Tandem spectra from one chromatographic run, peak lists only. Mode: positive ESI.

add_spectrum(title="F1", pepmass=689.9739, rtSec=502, m_z=[101.0592, 108.0835, 117.0921, 144.0754, 166.0888, 179.1007, 210.1173, 233.1756, 299.1465, 331.2061, 346.2074, 349.2546, 375.2000, 389.2517, 404.3222, 433.2417, 447.2914, 491.2845, 492.2913, 607.3759, 663.4400, 663.9711], int=[44, 88, 52, 43, 44, 43, 42, 76, 44, 46, 49, 44, 74, 73, 42, 51, 61, 45, 45, 52, 100, 57])

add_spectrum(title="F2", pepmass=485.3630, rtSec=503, m_z=[97.1028, 125.0964, 163.0723, 164.9818, 177.1220, 177.1617, 190.1424, 217.1172, 227.2868, 255.0545, 312.2304, 335.0476, 373.1880, 378.4214, 432.3509, 459.3299, 468.2692, 482.3685, 483.3387, 483.3827, 483.4250, 485.3638], int=[5, 4, 5, 4, 4, 4, 4, 4, 4, 5, 4, 4, 4, 4, 4, 4, 4, 5, 6, 8, 4, 100])

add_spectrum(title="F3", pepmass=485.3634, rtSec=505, m_z=[127.0432, 136.0830, 141.0416, 161.1364, 193.1262, 203.0526, 256.3109, 261.0043, 283.2272, 285.2952, 289.0818, 297.0658, 306.2082, 325.1308, 329.2373, 360.2007, 400.2496, 408.9427, 467.4063, 482.2993, 483.3818, 485.3640], int=[7, 6, 6, 7, 5, 6, 6, 8, 6, 6, 6, 6, 6, 7, 6, 6, 6, 6, 6, 5, 8, 100])

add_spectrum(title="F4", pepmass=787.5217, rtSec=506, m_z=[115.0766, 117.0919, 118.0929, 133.0872, 137.1062, 157.1209, 175.1363, 186.1213, 215.1482, 235.1529, 244.1684, 333.1603, 389.2579, 449.2347, 458.1945, 507.2730, 563.3717, 681.4241, 739.4386, 740.4564, 759.0009, 787.5186], int=[5, 12, 5, 8, 7, 6, 10, 5, 6, 6, 6, 5, 5, 7, 5, 5, 5, 5, 6, 5, 5, 100])

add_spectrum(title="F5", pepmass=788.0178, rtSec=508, m_z=[79.0549, 87.0438, 99.0810, 108.0875, 117.0938, 157.1329, 165.1226, 175.1356, 216.1191, 283.1818, 333.1599, 360.7476, 389.2533, 391.1956, 505.3398, 507.2870, 623.3804, 682.3987, 711.4388, 739.4519, 759.0078, 788.0190], int=[5, 9, 9, 8, 12, 5, 5, 11, 13, 7, 6, 5, 8, 5, 6, 5, 6, 5, 6, 12, 9, 100])

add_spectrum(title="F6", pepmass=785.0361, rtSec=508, m_z=[81.0703, 99.0798, 108.0843, 117.0906, 157.1230, 175.1355, 177.1157, 235.1198, 244.1695, 290.1337, 389.2521, 505.3295, 642.2198, 681.3979, 739.4315, 759.5051, 781.0281, 781.5291, 782.0269, 782.5247, 783.0234, 783.5282], int=[34, 47, 39, 41, 55, 49, 43, 50, 35, 36, 53, 46, 57, 62, 68, 36, 100, 79, 38, 36, 46, 41])

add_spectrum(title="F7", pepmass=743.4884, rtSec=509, m_z=[108.0865, 117.0922, 137.1087, 157.1265, 160.1256, 175.1316, 205.1072, 233.1765, 234.1795, 256.1541, 303.1363, 313.2032, 341.1483, 353.2197, 389.2546, 461.2576, 478.2660, 593.3471, 709.4344, 714.4826, 714.9966, 743.4880], int=[7, 8, 3, 3, 2, 3, 4, 4, 4, 3, 2, 3, 3, 3, 4, 2, 2, 6, 3, 3, 4, 100])

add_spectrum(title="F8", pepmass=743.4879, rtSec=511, m_z=[108.0869, 115.0748, 117.0871, 118.0929, 123.1140, 131.0710, 175.1333, 186.1245, 233.1812, 389.2585, 403.2296, 419.2208, 420.2256, 447.2905, 449.2707, 465.3304, 505.3183, 535.3154, 651.4020, 713.7339, 741.5510, 743.4862], int=[3, 8, 4, 4, 3, 3, 5, 4, 3, 4, 3, 3, 4, 5, 3, 3, 3, 3, 4, 3, 3, 100])

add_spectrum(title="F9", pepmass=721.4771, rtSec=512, m_z=[97.0654, 103.0421, 117.0917, 118.0963, 255.1588, 279.2321, 313.2003, 317.1572, 371.2911, 375.1989, 390.2494, 433.2408, 433.2747, 447.3008, 491.3028, 505.3409, 549.3187, 607.3745, 692.4676, 692.9645, 719.5226, 721.4741], int=[3, 3, 3, 2, 3, 2, 3, 2, 2, 4, 2, 3, 2, 3, 3, 2, 3, 3, 5, 2, 2, 100])

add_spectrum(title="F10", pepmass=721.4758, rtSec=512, m_z=[99.0844, 103.0393, 108.0836, 117.0906, 133.0865, 175.1307, 215.1420, 233.1786, 313.1962, 317.1580, 375.2046, 389.2527, 393.2072, 433.2422, 434.2515, 447.2897, 448.2987, 505.3293, 665.4100, 692.4777, 718.4913, 721.4716], int=[2, 3, 3, 6, 4, 6, 2, 4, 4, 3, 2, 3, 2, 3, 2, 4, 2, 3, 3, 3, 2, 100])

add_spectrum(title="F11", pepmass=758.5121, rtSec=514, m_z=[87.0418, 89.0564, 102.0658, 115.0748, 117.0907, 175.1338, 197.1182, 209.1272, 233.1722, 291.2101, 447.2932, 565.3543, 623.3896, 623.5081, 681.4417, 695.4543, 698.7988, 739.4882, 755.4456, 755.7495, 756.4569, 758.5123], int=[13, 10, 9, 14, 11, 14, 14, 11, 18, 13, 10, 20, 9, 9, 15, 12, 9, 10, 15, 9, 14, 100])

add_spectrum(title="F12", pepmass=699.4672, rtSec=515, m_z=[87.0442, 108.0849, 115.0728, 117.0911, 133.0846, 144.0765, 146.0975, 166.0903, 175.1293, 177.1162, 197.1195, 327.2274, 331.2103, 371.1657, 371.2409, 505.2970, 622.3719, 670.4496, 670.9520, 671.4702, 679.4199, 699.4589], int=[6, 4, 7, 8, 5, 5, 3, 5, 9, 5, 4, 4, 6, 4, 4, 4, 4, 4, 4, 5, 4, 100])

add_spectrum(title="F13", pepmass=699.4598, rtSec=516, m_z=[80.9518, 87.0413, 99.0820, 115.0777, 117.0905, 133.0858, 175.1348, 197.1142, 233.1728, 291.2160, 448.2619, 483.3055, 495.2617, 505.3338, 535.3463, 621.3881, 625.3810, 644.4312, 650.3990, 670.4592, 680.4401, 699.4584], int=[2, 3, 6, 6, 5, 3, 3, 4, 3, 3, 4, 2, 3, 4, 4, 3, 2, 4, 3, 4, 3, 100])

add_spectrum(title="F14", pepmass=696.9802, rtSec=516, m_z=[117.0553, 117.0902, 162.0756, 175.0954, 175.1334, 186.1261, 210.1404, 233.1724, 327.2293, 329.1938, 331.1760, 361.2142, 371.2002, 389.2160, 405.2462, 429.2797, 448.2722, 449.2991, 505.3350, 670.4579, 670.9540, 679.4286], int=[54, 100, 41, 49, 54, 43, 45, 44, 41, 52, 55, 40, 39, 41, 62, 50, 42, 48, 53, 79, 75, 53])

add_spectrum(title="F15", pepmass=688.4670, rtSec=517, m_z=[87.0436, 117.0541, 117.0920, 133.0840, 175.0965, 175.1303, 197.1185, 331.1732, 331.2084, 346.6881, 371.2068, 389.2148, 389.2444, 433.2841, 447.2589, 505.2961, 563.3398, 563.3705, 621.3790, 622.3811, 679.4310, 680.4301], int=[56, 57, 73, 61, 78, 69, 42, 43, 68, 42, 60, 65, 70, 46, 97, 46, 80, 100, 82, 39, 72, 51])

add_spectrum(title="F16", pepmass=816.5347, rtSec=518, m_z=[79.0632, 99.0772, 108.0840, 117.0927, 175.1303, 233.1747, 235.1215, 275.1108, 313.1941, 448.2921, 450.2388, 477.2927, 505.3380, 507.2772, 565.3247, 566.3317, 567.3162, 681.4230, 739.4548, 740.4405, 788.0299, 816.5328], int=[4, 5, 7, 9, 9, 6, 5, 3, 4, 4, 4, 4, 5, 3, 5, 4, 4, 5, 4, 5, 4, 100])

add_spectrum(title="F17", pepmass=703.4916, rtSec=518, m_z=[117.0913, 131.0741, 154.9699, 175.1387, 235.0171, 327.2254, 389.2501, 390.2086, 420.2613, 429.2772, 430.2972, 478.3064, 535.3456, 593.3864, 651.4335, 670.4466, 689.2708, 699.4514, 699.9599, 700.4594, 700.9589, 701.4601], int=[17, 11, 14, 17, 11, 14, 18, 13, 12, 13, 12, 11, 22, 14, 12, 24, 12, 14, 100, 76, 36, 16])

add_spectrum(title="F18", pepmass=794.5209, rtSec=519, m_z=[115.0749, 117.0912, 131.0718, 133.0893, 157.1239, 163.1029, 175.1328, 314.2030, 347.1696, 389.2532, 405.2137, 425.3047, 437.1919, 447.2904, 463.2513, 464.2564, 563.3683, 579.3389, 753.4661, 755.4741, 789.4372, 794.5179], int=[4, 4, 3, 4, 8, 3, 3, 3, 3, 4, 3, 3, 3, 5, 4, 3, 3, 4, 3, 3, 3, 100])

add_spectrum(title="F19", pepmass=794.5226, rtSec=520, m_z=[108.0836, 115.0757, 117.0920, 157.1023, 157.1247, 175.1323, 205.1050, 233.1731, 249.1329, 314.2109, 347.1741, 389.2491, 391.2707, 428.1773, 551.3375, 667.4183, 695.4160, 757.5827, 765.5131, 766.0271, 792.5297, 794.5202], int=[5, 6, 12, 5, 5, 7, 3, 3, 4, 3, 4, 7, 4, 4, 4, 3, 8, 4, 6, 3, 4, 100])

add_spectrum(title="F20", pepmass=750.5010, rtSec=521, m_z=[108.0862, 115.0747, 117.0921, 157.1247, 158.1243, 175.1360, 176.1380, 187.1252, 371.2399, 375.2016, 389.2506, 445.2929, 447.2932, 550.3334, 721.4833, 723.4491, 747.4850, 747.8121, 748.1534, 748.4804, 748.8184, 750.4948], int=[7, 12, 7, 6, 3, 5, 3, 4, 3, 4, 4, 3, 4, 4, 3, 4, 4, 7, 5, 3, 3, 100])

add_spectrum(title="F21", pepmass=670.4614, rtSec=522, m_z=[115.0758, 117.0947, 157.1236, 175.1343, 176.1347, 332.2227, 335.2479, 371.2413, 374.2334, 389.2527, 390.2544, 445.2990, 447.2905, 505.3378, 506.3423, 563.3762, 621.4217, 622.4258, 625.4123, 661.4494, 667.4044, 670.4570], int=[4, 5, 3, 3, 3, 3, 2, 3, 3, 5, 4, 3, 8, 5, 3, 5, 3, 3, 4, 3, 3, 100])

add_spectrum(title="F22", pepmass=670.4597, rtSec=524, m_z=[117.0923, 234.1747, 313.2061, 331.2118, 374.2604, 389.2537, 412.2450, 429.2961, 433.2668, 447.2996, 449.3134, 505.3362, 506.3382, 561.3662, 563.3780, 610.0735, 619.3972, 621.4230, 622.4358, 668.4228, 668.7697, 670.4593], int=[3, 2, 2, 3, 2, 3, 2, 2, 2, 4, 2, 3, 2, 2, 4, 2, 2, 3, 3, 2, 2, 100])

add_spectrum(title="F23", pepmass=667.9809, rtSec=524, m_z=[115.0767, 117.0933, 131.0728, 151.0705, 157.1013, 157.1227, 186.1243, 331.2093, 349.2336, 371.2420, 375.2418, 389.2534, 390.2605, 429.3069, 447.2946, 505.2633, 505.3337, 547.3501, 563.3791, 564.3853, 621.4202, 664.4234], int=[45, 37, 40, 35, 39, 59, 36, 98, 32, 52, 34, 100, 33, 33, 71, 29, 82, 37, 45, 35, 56, 39])

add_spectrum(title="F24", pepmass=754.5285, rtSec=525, m_z=[101.0944, 117.0887, 175.1363, 186.1257, 233.1755, 249.1710, 291.2234, 331.2144, 405.2462, 447.2894, 463.2841, 464.2947, 477.3015, 521.3295, 522.3311, 579.3754, 637.4193, 695.4518, 696.4590, 721.4656, 750.9966, 751.5019], int=[23, 23, 46, 24, 23, 23, 22, 20, 21, 20, 25, 24, 19, 33, 21, 23, 29, 20, 19, 20, 100, 76])

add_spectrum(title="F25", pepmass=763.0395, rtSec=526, m_z=[117.0905, 131.0695, 157.1275, 175.1318, 186.1261, 191.1287, 233.1719, 313.2020, 363.1488, 389.2520, 403.2370, 405.2481, 419.2269, 447.2951, 505.3505, 579.3604, 678.4504, 693.4557, 695.4626, 728.4780, 728.9840, 753.4961], int=[100, 47, 95, 49, 33, 56, 35, 40, 36, 70, 37, 59, 44, 39, 39, 33, 40, 36, 56, 65, 42, 58])

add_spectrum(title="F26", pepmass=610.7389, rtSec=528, m_z=[115.0763, 117.0929, 175.1347, 177.1093, 271.1595, 305.2201, 331.2005, 345.1919, 361.2202, 363.2128, 383.2241, 389.2508, 437.2296, 469.2957, 475.4027, 505.3308, 509.3025, 563.3743, 567.3362, 576.8804, 585.8775, 610.7335], int=[26, 24, 27, 30, 15, 15, 16, 15, 17, 16, 16, 30, 16, 18, 15, 16, 16, 20, 19, 16, 28, 100])

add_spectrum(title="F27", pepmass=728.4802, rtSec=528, m_z=[108.0849, 115.0766, 117.0895, 175.1344, 186.1252, 197.1100, 233.1753, 255.1610, 367.2773, 389.2052, 389.2564, 397.2781, 419.2624, 447.2973, 491.3134, 505.3304, 536.3535, 563.3471, 699.4699, 699.9816, 700.4658, 728.4816], int=[6, 6, 4, 5, 2, 3, 3, 3, 3, 3, 4, 3, 3, 3, 2, 4, 3, 4, 5, 6, 4, 100])

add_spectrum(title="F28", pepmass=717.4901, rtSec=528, m_z=[99.0833, 117.0556, 117.0916, 118.0918, 157.1217, 175.0994, 175.1355, 233.1755, 301.2074, 327.2295, 331.2079, 371.2076, 389.2140, 445.2422, 447.2578, 448.2952, 505.3258, 556.3100, 563.3401, 621.3851, 679.4236, 680.4364], int=[48, 80, 80, 30, 49, 56, 69, 94, 33, 30, 79, 30, 53, 45, 86, 36, 50, 31, 54, 46, 100, 34])

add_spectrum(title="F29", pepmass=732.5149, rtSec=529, m_z=[99.0799, 115.0769, 117.0905, 157.1220, 186.1266, 205.1416, 233.1763, 313.1971, 361.2161, 419.2611, 420.2607, 505.3266, 535.3463, 593.3951, 652.4268, 699.4785, 699.9833, 700.5012, 728.9816, 729.4861, 729.9854, 730.4963], int=[14, 12, 12, 19, 16, 14, 12, 14, 31, 25, 19, 13, 14, 17, 13, 23, 13, 13, 100, 63, 43, 19])

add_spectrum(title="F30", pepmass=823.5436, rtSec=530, m_z=[115.0753, 117.0907, 147.0650, 157.1208, 175.1330, 231.1566, 233.1743, 255.1498, 273.2097, 291.2149, 313.1990, 389.2500, 429.2877, 505.2924, 506.3364, 521.2906, 563.3738, 621.4264, 637.3712, 680.4823, 753.4562, 823.5405], int=[5, 10, 5, 6, 6, 3, 6, 4, 3, 4, 4, 6, 3, 3, 3, 3, 5, 4, 3, 3, 3, 100])

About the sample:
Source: Mus musculus
Mass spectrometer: maXis
Time: day after treatment: d12
Treatment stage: Post-treatment
Treatment: drinking water only (control)
Method: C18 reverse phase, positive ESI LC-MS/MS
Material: feces
Repository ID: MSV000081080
